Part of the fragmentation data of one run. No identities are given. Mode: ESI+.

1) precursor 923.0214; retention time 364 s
#Mass|Abundance
923.013|1.00
790.998|0.10
789.988|0.63
678.974|0.07
677.977|0.48
657.970|0.07
565.962|0.23
545.952|0.04
472.938|0.06
453.950|0.26
451.959|0.05
365.138|0.04
321.925|0.08
319.931|0.08
299.933|0.06
259.942|0.06
254.967|0.04
250.912|0.09
248.919|0.06
247.937|0.07
245.943|0.11
229.921|0.08

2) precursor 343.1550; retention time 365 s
#Mass|Abundance
319.996|0.05
308.935|0.04
303.187|0.04
299.968|0.05
280.973|0.06
268.110|0.04
234.905|0.05
187.095|0.05
164.077|0.22
163.074|1.00
106.033|0.04
105.031|0.50

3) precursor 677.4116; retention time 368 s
#Mass|Abundance
677.405|0.14
366.140|0.15
365.136|1.00
338.109|0.09
337.103|0.47

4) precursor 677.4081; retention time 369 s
#Mass|Abundance
677.411|0.33
631.394|0.05
479.076|0.04
366.143|0.17
365.134|1.00
338.114|0.05
337.105|0.35

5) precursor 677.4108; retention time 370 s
#Mass|Abundance
677.412|0.17
674.711|0.04
631.399|0.05
399.240|0.04
366.139|0.19
365.136|1.00
338.109|0.08
337.105|0.56
262.906|0.07

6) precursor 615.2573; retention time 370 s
#Mass|Abundance
613.303|0.05
606.401|0.07
600.941|0.07
595.339|0.05
565.854|0.08
530.027|0.08
522.058|0.08
514.964|0.05
510.991|0.07
486.203|0.07
426.501|0.09
420.815|0.06
388.055|0.05
382.869|0.08
338.183|0.07
338.107|0.13
337.104|1.00
301.151|0.13
243.942|0.06
243.013|0.05
140.957|0.06
116.919|0.05

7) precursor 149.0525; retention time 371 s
#Mass|Abundance
136.045|0.10
132.008|0.08
121.027|0.21
106.034|0.08
105.033|1.00
89.062|0.11

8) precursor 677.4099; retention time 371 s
#Mass|Abundance
677.411|0.33
366.135|0.20
365.137|1.00
338.107|0.10
337.103|0.62

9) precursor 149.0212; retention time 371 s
#Mass|Abundance
149.023|1.00
130.925|0.08
121.027|0.08
105.033|0.52
95.050|0.08
94.967|0.09
91.053|0.07

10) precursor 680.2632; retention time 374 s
#Mass|Abundance
367.130|0.04
366.141|0.22
365.136|1.00
338.102|0.12
337.102|0.35

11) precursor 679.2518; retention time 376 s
#Mass|Abundance
677.402|0.12
465.390|0.05
411.094|0.04
367.143|0.07
366.137|0.15
365.284|0.05
365.135|1.00
363.219|0.05
338.110|0.31
337.103|0.43
337.040|0.05
312.034|0.04
113.060|0.05

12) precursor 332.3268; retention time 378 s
#Mass|Abundance
330.221|0.04
286.899|0.05
273.743|0.05
270.930|0.05
267.297|0.05
248.016|0.06
240.263|0.04
237.076|0.04
195.056|0.05
150.062|0.14
149.058|1.00
149.020|0.05
132.988|0.04
91.054|0.07

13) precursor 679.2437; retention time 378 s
#Mass|Abundance
677.408|0.06
497.119|0.04
366.142|0.20
365.134|1.00
339.110|0.05
338.096|0.06
337.104|0.54

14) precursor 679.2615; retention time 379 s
#Mass|Abundance
366.138|0.18
365.136|1.00
365.088|0.05
338.102|0.08
337.101|0.33

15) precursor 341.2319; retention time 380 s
#Mass|Abundance
339.109|0.21
299.077|0.06
296.888|0.04
164.081|0.04
163.075|1.00
105.032|0.22

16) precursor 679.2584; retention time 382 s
#Mass|Abundance
677.390|0.04
367.138|0.05
366.141|0.30
365.134|1.00
338.111|0.16
337.105|0.61

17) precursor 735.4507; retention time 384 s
#Mass|Abundance
735.450|1.00
733.867|0.13
732.334|0.07
690.917|0.09
690.462|0.16
689.444|0.13
689.352|0.07
655.940|0.08
631.348|0.08
582.602|0.09
474.692|0.08
421.232|0.11
409.053|0.06
365.140|0.11
337.042|0.07
313.042|0.06
300.163|0.09
266.878|0.12
240.126|0.08
210.898|0.06
168.063|0.07
100.978|0.06

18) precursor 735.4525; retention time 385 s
#Mass|Abundance
735.455|1.00
732.501|0.08
689.453|0.11
689.348|0.06
678.198|0.06
669.626|0.04
631.424|0.08
557.125|0.05
438.098|0.05
424.820|0.05
402.839|0.04
343.168|0.09
331.141|0.06
328.848|0.04
320.229|0.05
306.286|0.05
265.259|0.04
262.898|0.05
262.186|0.06
234.067|0.04
233.173|0.06
184.055|0.05

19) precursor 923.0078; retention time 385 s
#Mass|Abundance
923.012|1.00
791.005|0.14
789.991|0.80
678.970|0.22
677.974|0.59
677.889|0.05
675.972|0.08
655.955|0.05
566.954|0.08
565.961|0.33
545.958|0.10
543.960|0.09
453.956|0.08
451.965|0.06
433.949|0.11
341.939|0.15
321.927|0.15
320.918|0.05
319.933|0.11
250.915|0.13
247.931|0.25
185.945|0.08

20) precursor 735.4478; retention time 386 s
#Mass|Abundance
735.449|1.00
732.506|0.14
689.440|0.18
634.512|0.07
537.143|0.07
516.026|0.07
461.145|0.09
452.369|0.09
451.044|0.09
436.093|0.07
435.072|0.07
425.134|0.08
421.228|0.08
345.041|0.07
339.950|0.11
337.254|0.06
278.224|0.10
254.070|0.07
198.086|0.08
184.079|0.08
164.929|0.06
142.945|0.07

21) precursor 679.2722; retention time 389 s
#Mass|Abundance
677.399|0.05
366.139|0.16
365.136|1.00
338.108|0.07
337.105|0.34

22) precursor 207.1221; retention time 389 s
#Mass|Abundance
207.123|1.00
200.951|0.06
182.934|0.05
182.126|0.09
166.100|0.14
166.060|0.07
165.114|0.34
163.077|0.06
163.034|0.11
162.998|0.05
156.943|0.05
148.083|0.34
143.992|0.09
124.082|0.16
105.031|0.06
83.058|0.15

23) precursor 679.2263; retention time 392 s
#Mass|Abundance
677.403|0.04
366.145|0.35
365.135|1.00
338.104|0.14
337.102|0.56

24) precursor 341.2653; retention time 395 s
#Mass|Abundance
341.266|0.47
339.344|0.05
339.220|0.07
339.110|0.34
282.276|0.04
255.007|0.05
243.052|0.05
240.227|0.05
183.168|0.05
163.074|1.00
136.044|0.06
105.032|0.23
101.073|0.06

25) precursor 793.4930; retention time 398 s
#Mass|Abundance
793.492|1.00
791.517|0.04
790.583|0.07
790.502|0.03
789.556|0.06
747.497|0.13
613.253|0.03
603.024|0.05
593.971|0.05
581.260|0.03
514.789|0.03
480.762|0.05
477.191|0.04
457.069|0.04
393.865|0.04
382.864|0.09
382.835|0.04
360.872|0.04
352.077|0.03
284.892|0.03
282.888|0.03
269.998|0.05

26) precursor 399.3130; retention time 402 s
#Mass|Abundance
397.291|0.87
396.322|0.68
384.246|0.68
373.863|0.61
362.991|0.77
316.082|0.97
310.156|1.00
300.832|0.81
299.264|0.74
299.161|0.77
296.271|0.68
285.028|0.52
266.180|0.94
187.021|0.71
177.094|0.52
145.124|0.81
128.843|0.61
122.033|0.71
91.056|0.90

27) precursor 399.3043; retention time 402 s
#Mass|Abundance
399.308|1.00
397.299|0.09
319.660|0.04
301.085|0.04
245.171|0.04
242.888|0.03
233.075|0.06
197.009|0.04
174.875|0.04
172.914|0.06
141.129|0.06
121.027|0.07

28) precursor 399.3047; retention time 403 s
#Mass|Abundance
399.308|1.00
397.316|0.11
379.319|0.09
361.265|0.06
347.842|0.06
338.106|0.05
337.103|0.09
177.114|0.07
126.094|0.08

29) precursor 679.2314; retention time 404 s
#Mass|Abundance
366.138|0.15
365.136|1.00
338.106|0.06
337.104|0.51

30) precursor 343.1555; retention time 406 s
#Mass|Abundance
164.074|0.14
163.075|1.00
105.031|0.42

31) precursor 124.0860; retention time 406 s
#Mass|Abundance
124.084|1.00
124.042|0.13
123.091|0.20

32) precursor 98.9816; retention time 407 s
#Mass|Abundance
98.983|1.00
80.973|0.11

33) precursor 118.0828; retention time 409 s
#Mass|Abundance
118.085|1.00
94.943|0.04
92.936|0.07

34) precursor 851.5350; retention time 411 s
#Mass|Abundance
851.525|1.00
850.023|0.11
848.690|0.09
809.002|0.15
807.976|0.24
806.525|0.08
805.520|0.15
763.497|0.07
748.473|0.06
691.407|0.09
654.725|0.06
632.202|0.08
508.242|0.06
455.795|0.06
388.997|0.07
343.953|0.06
337.105|0.07
318.786|0.06
304.916|0.06
289.088|0.08
284.154|0.06
248.083|0.08

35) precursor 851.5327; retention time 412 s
#Mass|Abundance
851.536|1.00
849.698|0.07
849.567|0.05
848.573|0.06
847.619|0.09
847.543|0.06
808.036|0.11
805.534|0.17
789.526|0.05
747.493|0.09
589.463|0.05
581.261|0.06
544.959|0.05
535.096|0.05
477.699|0.06
365.143|0.05
342.035|0.05
309.915|0.05
192.886|0.06
164.925|0.05
141.161|0.07
87.045|0.06

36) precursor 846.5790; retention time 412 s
#Mass|Abundance
846.589|0.34
826.569|0.27
809.019|0.25
808.035|0.23
807.994|0.32
806.539|0.18
805.549|0.35
777.899|0.23
761.220|0.24
682.620|0.20
620.400|0.27
514.301|0.17
453.817|0.23
369.229|0.20
337.105|0.28
284.871|0.20
256.967|0.19
247.921|0.19
181.126|0.20
145.089|0.27
117.090|0.20
87.042|1.00

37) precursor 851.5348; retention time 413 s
#Mass|Abundance
851.535|1.00
849.622|0.05
849.481|0.04
848.589|0.10
847.568|0.12
808.005|0.21
806.526|0.08
805.533|0.20
805.433|0.04
785.501|0.06
777.269|0.04
715.929|0.05
637.396|0.05
593.513|0.04
589.486|0.14
471.964|0.04
436.828|0.08
293.184|0.04
262.905|0.04
226.115|0.04
137.096|0.04
88.047|0.05

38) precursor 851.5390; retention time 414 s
#Mass|Abundance
851.537|1.00
850.033|0.12
849.947|0.08
848.541|0.07
847.577|0.12
834.781|0.09
809.011|0.14
808.060|0.11
808.003|0.43
806.535|0.13
589.482|0.11
414.142|0.08
365.147|0.07
337.102|0.08
316.859|0.06
298.246|0.06
279.979|0.06
252.048|0.08
212.914|0.06
194.933|0.06
149.128|0.08
87.042|0.07

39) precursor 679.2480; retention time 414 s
#Mass|Abundance
366.140|0.20
365.135|1.00
338.110|0.08
337.105|0.29

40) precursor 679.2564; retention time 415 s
#Mass|Abundance
367.160|0.05
366.139|0.34
365.135|1.00
338.103|0.10
337.103|0.57
164.926|0.05

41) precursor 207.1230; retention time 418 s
#Mass|Abundance
207.122|1.00
166.099|0.33
165.112|0.60
150.066|0.13
149.060|0.08
148.085|0.16
125.091|0.12
124.089|0.12
105.046|0.06
95.083|0.08

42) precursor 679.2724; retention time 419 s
#Mass|Abundance
366.137|0.24
365.136|1.00
338.114|0.14
337.104|0.55

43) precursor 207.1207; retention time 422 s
#Mass|Abundance
207.124|1.00
200.950|0.03
166.098|0.09
165.113|0.50
164.083|0.03
148.087|0.13
124.886|0.03
124.087|0.07
124.073|0.04
105.033|0.05
100.042|0.03
83.057|0.05

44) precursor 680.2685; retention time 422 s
#Mass|Abundance
366.137|0.17
365.135|1.00
338.109|0.15
337.102|0.67

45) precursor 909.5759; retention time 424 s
#Mass|Abundance
909.572|1.00
905.611|0.08
905.575|0.05
864.572|0.08
863.579|0.12
814.923|0.06
812.702|0.07
734.908|0.05
650.953|0.05
568.849|0.10
558.799|0.08
553.209|0.06
406.056|0.06
337.110|0.05
283.009|0.05
234.934|0.06
226.117|0.05
209.120|0.07
204.129|0.06
187.142|0.08
142.944|0.05
87.043|0.14

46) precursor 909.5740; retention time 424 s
#Mass|Abundance
909.578|1.00
907.163|0.06
906.633|0.06
905.639|0.16
890.858|0.05
864.596|0.08
863.569|0.13
808.962|0.05
806.507|0.08
756.284|0.20
716.374|0.05
617.001|0.06
580.019|0.05
568.677|0.05
517.288|0.05
337.106|0.08
301.225|0.06
267.188|0.06
209.153|0.06
183.001|0.06
145.093|0.07
107.068|0.06

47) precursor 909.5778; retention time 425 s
#Mass|Abundance
909.579|1.00
906.616|0.14
904.596|0.04
864.460|0.05
863.567|0.15
821.525|0.04
658.901|0.06
564.988|0.05
563.756|0.04
535.968|0.04
503.293|0.04
500.855|0.04
410.873|0.05
386.794|0.04
380.056|0.06
337.112|0.08
328.808|0.04
283.149|0.04
264.265|0.08
230.073|0.04
170.998|0.06
87.041|0.08

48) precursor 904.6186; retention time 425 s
#Mass|Abundance
904.620|0.47
833.975|0.12
811.678|0.15
788.497|0.13
717.438|0.12
670.826|0.12
577.531|0.20
575.332|0.12
526.651|0.15
525.805|0.13
439.303|0.12
439.267|0.18
418.834|0.13
365.144|0.15
337.276|0.20
337.105|0.21
298.274|0.13
297.135|0.18
255.214|0.16
252.271|0.18
197.128|0.12
87.043|1.00

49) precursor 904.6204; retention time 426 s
#Mass|Abundance
904.619|0.99
902.459|0.25
863.558|0.68
825.986|0.24
821.840|0.25
556.761|0.25
531.390|0.23
510.264|0.22
457.217|0.23
442.780|0.37
398.821|0.26
339.054|0.27
338.091|0.27
337.109|0.25
319.933|0.25
316.858|0.28
259.162|0.31
224.056|0.22
180.168|0.29
173.018|0.23
142.950|0.23
87.043|1.00

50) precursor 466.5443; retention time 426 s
#Mass|Abundance
464.727|1.00
456.720|0.46
440.845|0.38
391.952|0.50
368.768|0.36
367.337|0.34
342.347|0.42
323.935|0.72
314.841|0.50
283.026|0.34
240.182|0.38
224.063|0.34
184.997|0.46
184.941|0.34
173.129|0.40
164.922|0.76
149.128|0.36
138.074|0.32
137.093|0.34
135.123|0.82
126.022|0.42

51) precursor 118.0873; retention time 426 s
#Mass|Abundance
118.085|1.00
76.933|0.08

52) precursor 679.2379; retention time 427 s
#Mass|Abundance
677.411|0.07
367.148|0.04
366.139|0.24
365.137|1.00
338.107|0.15
337.104|0.50

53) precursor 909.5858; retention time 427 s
#Mass|Abundance
909.576|1.00
904.628|0.05
878.925|0.07
872.195|0.11
864.553|0.06
819.004|0.06
809.608|0.05
805.541|0.09
668.406|0.06
568.414|0.06
544.803|0.07
543.214|0.06
537.752|0.05
531.843|0.05
516.237|0.06
509.254|0.05
457.038|0.06
348.711|0.06
292.217|0.07
169.082|0.05
136.964|0.05
87.046|0.12

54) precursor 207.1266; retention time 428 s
#Mass|Abundance
207.123|1.00
189.119|0.10
167.108|0.07
166.118|0.12
166.096|0.19
165.113|0.33
148.084|0.21
125.074|0.12
124.085|0.22
98.979|0.05

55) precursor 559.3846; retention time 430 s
#Mass|Abundance
559.383|1.00
556.417|0.08
543.500|0.05
503.259|0.04
431.304|0.09
431.218|0.05
429.093|0.04
388.879|0.04
371.331|0.08
365.143|0.06
337.107|0.10
316.280|0.06
286.848|0.08
262.896|0.04
242.249|0.05
211.013|0.05
204.127|0.07
186.915|0.04
142.946|0.06
140.063|0.05
117.075|0.04
107.008|0.05

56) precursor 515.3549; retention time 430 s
#Mass|Abundance
515.359|1.00
512.512|0.06
512.327|0.09
496.458|0.05
475.020|0.06
464.793|0.06
454.979|0.05
453.865|0.09
452.059|0.08
418.180|0.07
394.832|0.06
380.984|0.06
375.177|0.06
368.819|0.06
337.122|0.09
337.094|0.13
316.722|0.07
307.110|0.06
306.082|0.06
251.036|0.06
149.095|0.09
97.064|0.05

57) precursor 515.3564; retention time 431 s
#Mass|Abundance
515.354|1.00
513.356|0.07
512.513|0.10
422.448|0.05
421.237|0.07
390.950|0.06
372.890|0.05
371.003|0.08
363.354|0.05
363.176|0.06
337.105|0.08
310.855|0.07
299.060|0.05
286.180|0.05
284.254|0.05
204.092|0.05
189.011|0.05
178.895|0.05
174.901|0.09
173.972|0.09
164.902|0.06
125.020|0.06

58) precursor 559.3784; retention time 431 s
#Mass|Abundance
559.378|1.00
556.380|0.11
556.341|0.10
511.971|0.09
497.275|0.09
475.279|0.07
463.203|0.09
460.563|0.07
457.290|0.09
411.262|0.14
386.842|0.06
361.822|0.09
338.102|0.06
337.096|0.10
313.263|0.08
291.216|0.07
267.952|0.10
266.881|0.07
261.920|0.07
249.144|0.08
242.290|0.07
175.135|0.06

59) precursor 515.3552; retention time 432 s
#Mass|Abundance
515.355|1.00
513.507|0.04
513.118|0.05
512.500|0.12
512.424|0.04
509.459|0.06
496.361|0.05
478.214|0.06
420.234|0.05
367.178|0.05
363.157|0.04
339.289|0.04
337.080|0.06
292.934|0.06
271.135|0.07
251.046|0.04
239.127|0.07
205.099|0.04
192.035|0.07
188.913|0.04
171.155|0.05
163.071|0.04

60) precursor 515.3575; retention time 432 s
#Mass|Abundance
515.353|1.00
512.392|0.07
511.008|0.05
469.300|0.06
447.007|0.05
436.966|0.09
420.259|0.06
412.990|0.06
409.088|0.06
379.035|0.06
337.066|0.07
295.152|0.05
271.235|0.05
265.163|0.05
255.225|0.06
218.987|0.08
204.072|0.05
164.922|0.07
144.010|0.07
142.947|0.06
111.079|0.06
85.095|0.06

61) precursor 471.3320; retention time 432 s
#Mass|Abundance
469.470|0.30
469.344|0.80
468.539|1.00
467.530|0.54
419.231|0.54
391.842|0.48
338.972|0.33
312.294|0.46
307.115|0.30
300.859|0.37
272.885|0.41
263.003|0.50
233.098|0.41
196.043|0.44
193.226|0.50
175.020|0.33

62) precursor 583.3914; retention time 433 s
#Mass|Abundance
583.388|1.00
567.447|0.09
566.344|0.09
536.794|0.07
512.447|0.08
466.820|0.07
367.011|0.09
338.116|0.08
337.107|0.10
310.302|0.11
300.854|0.09
272.150|0.07
265.156|0.10
251.187|0.11
242.270|0.10
239.229|0.07
239.171|0.11
233.083|0.07
184.074|0.07
183.063|0.11
177.107|0.09
164.926|0.16

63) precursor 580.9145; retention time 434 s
#Mass|Abundance
578.811|0.39
573.101|0.38
526.776|0.41
485.087|0.36
453.322|0.61
443.251|0.45
386.941|0.43
366.136|0.36
344.309|0.39
297.063|0.41
296.990|0.38
284.888|0.36
284.099|0.36
262.910|0.64
239.151|0.48
216.887|0.64
175.142|0.68
157.062|0.41
142.951|0.41
127.145|0.50
117.089|1.00
81.028|0.57

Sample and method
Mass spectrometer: maXis
Run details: run type: blank
Title: Danone fermentation study
Keywords: fecal, fermentation, fermented foods
Accession: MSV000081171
